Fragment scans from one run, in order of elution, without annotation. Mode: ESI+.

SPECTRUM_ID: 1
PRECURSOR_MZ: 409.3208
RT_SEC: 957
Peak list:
407.315:93
407.279:232
371.104:1000
176.970:40

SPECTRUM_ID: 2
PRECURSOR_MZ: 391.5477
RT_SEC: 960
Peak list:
377.328:23
311.260:24
293.249:27
279.161:38
168.038:52
167.035:732
150.028:51
149.024:1000

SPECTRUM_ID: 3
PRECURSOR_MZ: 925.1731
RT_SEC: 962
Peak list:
893.235:63
892.237:153
891.237:287
890.239:345
889.238:359
651.149:50
520.142:58
519.142:188
503.111:115
463.133:82
462.140:74
447.119:95
446.121:130
445.123:610
431.088:165
430.098:70
430.090:251
429.091:1000
413.269:70
373.100:87
372.103:140
371.103:649
357.069:72
356.071:135
355.072:600
308.761:98
308.095:163
299.064:61

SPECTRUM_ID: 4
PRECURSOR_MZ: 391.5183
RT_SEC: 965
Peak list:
343.268:82
308.761:52
308.095:107
293.249:107
285.244:47
279.161:43
261.150:48
182.963:40
176.970:39
167.035:663
150.028:46
149.024:1000

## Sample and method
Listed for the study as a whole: Synechococcus, environmental samples
Acquired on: solariX
Preparation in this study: Solid-phase extraction of DOM (PPL), LC-MS/MS in positive mode on a solariX instrument.
Material: marine dissolved organic matter extract
Method: positive mode MS2, solariX
Study: DOM Interlab-LCMS 2021- Lab 023
Keywords: DOM, Interlab Study
